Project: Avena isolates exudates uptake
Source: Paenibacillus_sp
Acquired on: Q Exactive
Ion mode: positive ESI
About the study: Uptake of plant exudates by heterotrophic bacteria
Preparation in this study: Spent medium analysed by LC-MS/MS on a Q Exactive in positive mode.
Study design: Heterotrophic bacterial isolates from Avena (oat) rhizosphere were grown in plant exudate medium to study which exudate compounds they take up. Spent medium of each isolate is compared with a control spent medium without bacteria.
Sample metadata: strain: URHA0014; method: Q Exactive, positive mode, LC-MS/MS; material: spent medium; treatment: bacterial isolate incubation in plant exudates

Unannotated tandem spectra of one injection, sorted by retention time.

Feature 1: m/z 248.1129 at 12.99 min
{"m_z": [248.1136,231.1064,230.1032,212.8488,212.0927,194.0820,182.0821,164.0714,162.0766,144.0658,132.0661,128.0712,127.0391,116.0713,112.0758,104.0715,98.0609,97.0292,96.0453,87.0451,86.0610,69.0345], "ab": [100,1,29,1,4,4,10,2,1,1,1,2,1,11,1,4,10,4,1,5,7,1]}

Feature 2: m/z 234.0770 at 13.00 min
{"m_z": [234.0778,165.9671,144.9936,112.0743], "ab": [100,2,97,28]}

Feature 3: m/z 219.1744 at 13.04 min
{"m_z": [219.1752,205.1587,203.1431,202.1082,201.0559,198.2407,184.0610,156.0652,86.0613,83.0215,70.0659,53.0613], "ab": [100,2,2,2,3,2,2,2,2,2,2,1]}

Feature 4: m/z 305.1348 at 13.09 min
{"m_z": [305.1354,269.1140,259.1302,241.1210,219.1747,211.1082,187.0800,186.0767], "ab": [85,26,4,2,8,15,7,100]}

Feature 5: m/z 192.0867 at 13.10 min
{"m_z": [192.0872,174.0766,156.0657,146.0816,133.0698,132.0661,114.0557,62.0610,60.0455], "ab": [100,26,3,4,2,99,2,3,3]}

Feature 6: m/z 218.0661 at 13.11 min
{"m_z": [218.0667,201.0593,200.0562,182.0458,177.0253,173.0812,172.0613,155.0711,154.0502,136.0390,130.0497,102.0557,84.0452,74.0609], "ab": [100,2,56,10,2,4,4,2,6,1,1,2,2,1]}

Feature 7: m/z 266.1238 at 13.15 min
{"m_z": [266.1245,249.1169,248.1138,230.1032,212.0921,194.0822,182.0822,116.0715,104.0708,98.0610,86.0609], "ab": [25,7,100,14,2,3,5,3,2,3,4]}

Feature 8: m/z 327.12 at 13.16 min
{"m_z": [327.1172,323.1671,310.1101,309.1071,251.0016,225.0851,208.0589,174.9930,105.8806,98.9851,68.0217,57.0696], "ab": [100,1,4,35,5,5,14,21,1,34,1,1]}

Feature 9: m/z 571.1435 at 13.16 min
{"m_z": [571.1439,527.1537,512.7916,464.4270,365.0978,361.6583,342.1035,276.8771,264.8987,62.0913], "ab": [100,14,3,2,4,2,2,2,2,2]}

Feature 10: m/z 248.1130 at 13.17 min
{"m_z": [248.1139,230.1036,217.8957,212.0932,194.0820,182.0822,176.0301,164.0711,158.0819,127.0397,116.0714,98.0608,97.0299,87.0454,86.0610], "ab": [100,25,2,3,3,10,2,2,2,2,7,9,2,2,7]}

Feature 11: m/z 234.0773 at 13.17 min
{"m_z": [234.0778,144.9936,112.0740], "ab": [99,100,32]}

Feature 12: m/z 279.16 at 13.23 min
{"m_z": [256.0042,218.0668,200.0558,167.0345,150.0277,149.0240,71.0866,57.0710], "ab": [12,100,21,7,2,67,2,7]}

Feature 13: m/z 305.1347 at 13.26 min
{"m_z": [305.1354,287.1248,269.1140,259.1301,241.1190,219.1747,211.1082,187.0802,186.0767], "ab": [89,3,25,3,3,4,15,4,100]}

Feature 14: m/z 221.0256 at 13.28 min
{"m_z": [221.0263,160.9940,142.9832,117.9882,105.0044,87.9779,62.9827], "ab": [9,100,6,39,9,16,4]}

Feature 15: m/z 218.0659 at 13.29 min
{"m_z": [218.0666,201.0595,200.0560,182.0452,173.0816,172.0609,158.0448,155.0707,154.0499,136.0399,130.0506,102.0559,84.0454], "ab": [100,2,60,14,3,4,2,2,6,3,3,2,3]}

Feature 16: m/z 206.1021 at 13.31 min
{"m_z": [206.1031,188.0923,171.0854,170.0817,159.0852,152.0711,150.0272,149.0240,140.0710,134.0608,132.0662,130.0506,124.0762,122.0607,116.0535,114.0554,110.0608,84.0454,80.0505,60.0455], "ab": [100,19,1,13,1,4,1,4,3,1,1,1,1,4,2,1,3,1,2,2]}

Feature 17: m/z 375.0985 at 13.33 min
{"m_z": [233.0846,215.0743,199.0445,172.0685,161.0526,139.0119,83.0225], "ab": [2,6,100,4,7,23,50]}

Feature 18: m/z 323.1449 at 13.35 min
{"m_z": [323.1461,306.1389,305.1352,305.0998,287.1250,270.1175,269.1140,241.1198,212.1115,211.1084,204.0877,197.0925,190.0538,187.0807,186.0769,160.0977,158.0817,146.0818,142.0867,132.0662,114.0559,88.0402], "ab": [91,5,63,3,8,8,100,6,2,68,22,2,6,3,80,7,5,7,12,7,2,3]}

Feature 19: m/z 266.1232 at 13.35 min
{"m_z": [266.1242,249.1165,248.1136,247.1297,241.9883,230.1032,182.0815,116.0710,98.0607,88.0766,86.0610], "ab": [29,7,100,6,7,16,5,3,2,3,2]}

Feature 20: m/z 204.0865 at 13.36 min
{"m_z": [204.0874,159.0852,158.0818,149.0237,130.0506,114.0556,103.0398,102.0558,70.0662,56.0506], "ab": [100,2,38,2,1,18,5,4,8,1]}

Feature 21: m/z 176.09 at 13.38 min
{"m_z": [176.0925,134.0566,132.0662,117.0303,116.0714,88.0402,74.0247,61.0408], "ab": [3,10,5,21,3,4,14,100]}

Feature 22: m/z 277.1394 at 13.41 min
{"m_z": [277.1415,260.1135,259.1308,259.0106,242.1019,241.1201,233.1143,232.1160,215.1040,203.1038,197.0926,185.0930,158.0819,146.0815,132.0664,128.0712,114.0560,88.0404,70.0664], "ab": [100,57,47,9,7,23,9,8,50,9,45,13,12,72,12,7,12,10,8]}

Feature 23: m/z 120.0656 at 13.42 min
{"m_z": [120.0662,103.0398,102.0923,102.0558,85.0294,84.0454,74.0611,60.0454,57.0347,56.0507], "ab": [24,100,5,8,19,13,27,4,10,7]}

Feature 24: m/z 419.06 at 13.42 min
{"m_z": [419.0635,359.0321,316.0254,221.0265,160.9941,149.0240,117.9883,71.0864], "ab": [28,25,2,100,30,3,3,6]}

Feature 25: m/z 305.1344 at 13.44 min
{"m_z": [305.1352,287.1244,269.1139,259.1295,241.1192,219.1757,211.1085,187.0806,186.0768], "ab": [90,5,35,3,4,5,19,4,100]}

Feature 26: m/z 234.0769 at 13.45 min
{"m_z": [234.0775,216.0869,179.1076,174.0767,160.0606,144.9934,132.0666,112.0739,102.0558,90.0557,65.0880,61.0712,60.0456,57.8978,57.0710,56.0507], "ab": [100,31,6,5,5,96,5,30,39,4,3,3,4,4,4,4]}

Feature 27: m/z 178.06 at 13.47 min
{"m_z": [149.0241,134.0565,132.0661,117.0302,88.0225,74.0247,62.0440,62.0378,61.0407], "ab": [3,8,4,17,7,14,3,2,100]}

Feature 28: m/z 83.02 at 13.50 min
{"m_z": [71.0867,59.9081,55.0554], "ab": [14,11,100]}

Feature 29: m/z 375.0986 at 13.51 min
{"m_z": [233.0847,215.0743,199.0445,161.0523,139.0119,83.0226], "ab": [6,8,100,2,20,54]}

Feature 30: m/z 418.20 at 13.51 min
{"m_z": [418.2060,361.1838,359.0316,272.1366,221.0265,215.1154,197.1040,160.9940,117.9886], "ab": [100,2,18,2,70,5,8,19,2]}

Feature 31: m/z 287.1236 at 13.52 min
{"m_z": [287.1202,270.1171,269.1139,212.1119,211.1084,197.0933,185.0930,113.0598], "ab": [14,4,100,2,64,4,13,2]}

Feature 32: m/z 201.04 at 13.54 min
{"m_z": [201.0376,184.0612,177.9794,159.9721,141.0161,140.0152,139.0125,114.0556,84.0260,84.0196,83.0225,74.0974,70.0389,51.0090], "ab": [100,16,3,3,5,17,10,6,25,12,100,4,2,2]}

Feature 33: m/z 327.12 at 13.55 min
{"m_z": [327.1169,309.1059,281.1125,251.0011,237.0853,174.9928,98.9850,67.9015], "ab": [100,6,3,7,3,22,34,1]}

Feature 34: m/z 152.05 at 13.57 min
{"m_z": [152.0477,134.0603,96.8557,59.0741,58.0662], "ab": [100,4,1,18,12]}

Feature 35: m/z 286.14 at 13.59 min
{"m_z": [286.1404,269.1141,257.0754,220.2658,211.1086,200.8976,196.1093,186.0963,185.0930,140.8136,114.0553], "ab": [100,100,4,2,61,2,4,4,81,2,3]}

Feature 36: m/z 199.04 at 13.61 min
{"m_z": [139.0120,111.1175,100.0766,96.0066,83.0225,74.0974,69.0708], "ab": [27,5,3,3,100,12,2]}

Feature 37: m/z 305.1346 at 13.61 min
{"m_z": [305.1327,301.3742,287.1204,270.1174,269.1140,219.1746,211.1084,197.0931,186.0767,169.0497], "ab": [14,2,6,7,100,12,67,4,11,2]}

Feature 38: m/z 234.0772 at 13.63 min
{"m_z": [234.0778,216.0878,163.0035,151.0942,144.9936,112.0740,88.0225], "ab": [100,3,3,2,100,28,3]}

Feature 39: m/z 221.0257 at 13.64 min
{"m_z": [221.0264,160.9940,158.0127,142.9834,117.9883,105.0041,87.9780,62.9828], "ab": [9,100,2,5,32,12,16,5]}

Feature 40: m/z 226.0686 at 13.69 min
{"m_z": [226.0690,198.0740,126.0533,114.9622,111.0057,65.9744,62.9698,60.0455], "ab": [100,8,23,9,11,4,4,30]}

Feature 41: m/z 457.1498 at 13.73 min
{"m_z": [457.1487,422.1784,323.1280,306.1012,287.1072,257.0961,240.9350,228.0722,183.0774,162.0586,160.8210,147.0555,141.1333,134.0641,117.0373,109.8889,72.0458,70.0412,61.0119,50.9466], "ab": [72,6,100,19,63,91,5,5,7,32,4,10,5,5,10,5,5,5,4,4]}

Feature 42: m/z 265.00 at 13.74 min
{"m_z": [256.0038,248.1138,247.1300,241.9883,238.7402,237.0403,230.1234,229.1188,223.9776,212.8577,212.0937,181.0982,164.0714,128.9538,86.0610,62.9545], "ab": [37,20,72,84,4,4,4,100,42,4,8,39,4,4,50,3]}

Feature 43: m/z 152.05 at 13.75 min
{"m_z": [152.0479,105.9903,89.0605,59.0740,58.0663,56.9724,53.9179], "ab": [100,1,2,16,12,1,1]}

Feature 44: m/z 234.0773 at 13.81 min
{"m_z": [234.0779,145.9967,144.9935,112.0741], "ab": [100,2,88,24]}

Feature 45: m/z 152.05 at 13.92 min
{"m_z": [152.0478,136.0152,134.0606,123.1084,94.9466,70.0468,59.0740,58.0662,55.0587], "ab": [100,1,5,1,1,1,18,12,1]}

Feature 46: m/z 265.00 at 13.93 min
{"m_z": [256.0039,248.1121,247.1297,241.9881,229.1192,223.9777,211.1074,206.0555,181.0980,173.8203,164.0704,90.9131,86.0609], "ab": [30,7,34,100,53,38,4,4,17,4,4,3,32]}

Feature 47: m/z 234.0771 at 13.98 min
{"m_z": [234.0778,144.9936,112.0740], "ab": [93,100,28]}

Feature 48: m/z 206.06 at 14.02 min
{"m_z": [206.0562,149.0240,146.9824,142.0356,116.0534,86.0974,84.0818], "ab": [52,12,100,3,4,14,2]}

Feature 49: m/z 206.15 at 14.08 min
{"m_z": [206.1527,149.0239,146.9824,116.0537,86.0974], "ab": [40,7,100,3,13]}

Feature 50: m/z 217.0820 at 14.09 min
{"m_z": [217.0830,200.0571,199.0723,198.9753,190.0917,189.0878,173.0818,171.0771,158.1180,155.0712,145.0982,143.0822,124.9384,111.0448,102.0558,58.0662,56.0507], "ab": [24,2,2,16,5,100,7,10,2,9,2,17,5,5,46,6,2]}

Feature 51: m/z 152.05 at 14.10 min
{"m_z": [152.0480,134.0607,59.0741,58.0663,54.0154], "ab": [100,2,23,13,1]}

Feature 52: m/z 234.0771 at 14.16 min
{"m_z": [234.0780,216.0880,163.0046,144.9936,112.0741,104.9932], "ab": [100,4,3,92,26,5]}

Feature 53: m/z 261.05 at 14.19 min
{"m_z": [261.0468,203.0406,202.9766,182.2245,149.0234,132.0034,86.0971], "ab": [100,12,5,2,17,3,4]}

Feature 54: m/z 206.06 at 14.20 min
{"m_z": [206.0560,149.0241,146.9823,116.0534,86.0974], "ab": [53,7,100,3,15]}

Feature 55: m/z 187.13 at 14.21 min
{"m_z": [187.1271,181.0282,163.0191,142.0691,105.0489,104.9928,88.0225,83.0865], "ab": [100,3,2,6,4,3,89,8]}

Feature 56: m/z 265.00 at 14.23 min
{"m_z": [256.0039,248.1123,247.1282,241.9884,229.1190,223.9776,212.8477,183.0437], "ab": [24,5,5,100,5,42,3,4]}

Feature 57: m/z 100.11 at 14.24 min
{"m_z": [100.1127,84.0899,83.0865,71.9528,60.0456,59.0615,56.9659,55.0554], "ab": [24,3,72,5,3,100,10,32]}

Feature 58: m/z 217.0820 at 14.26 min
{"m_z": [217.0828,199.0726,198.9747,190.0907,189.0878,173.0815,171.0771,155.0711,145.0976,143.0822,124.9380,102.0558,58.0663,56.0508], "ab": [26,4,10,5,100,6,11,4,4,22,2,48,6,3]}

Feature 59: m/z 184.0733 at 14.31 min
{"m_z": [184.0741,125.0005,104.1080,98.9848,87.1006,86.0974,71.0739,60.0819], "ab": [100,13,1,1,1,26,1,6]}

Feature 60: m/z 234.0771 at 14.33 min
{"m_z": [234.0778,216.0879,144.9936,112.0740], "ab": [100,4,94,24]}

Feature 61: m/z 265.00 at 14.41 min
{"m_z": [256.0042,248.1132,241.9884,229.2383,223.9777,142.0672,130.0701,81.0082,66.0589], "ab": [28,6,100,4,36,4,4,3,3]}

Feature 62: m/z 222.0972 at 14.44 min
{"m_z": [222.0980,208.1708,204.0871,186.0769,176.0924,162.9560,158.0821,158.0130,146.0824,140.0347,134.9970,132.0658,120.0664,116.9859,103.0396,98.9761,74.0612], "ab": [100,2,2,9,57,2,13,3,3,2,2,2,2,2,7,2,1]}

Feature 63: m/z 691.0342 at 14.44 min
{"m_z": [691.0344,623.8660,387.2915,376.9483,346.0220,302.0323,229.7824,212.8506], "ab": [100,5,4,5,91,21,5,4]}
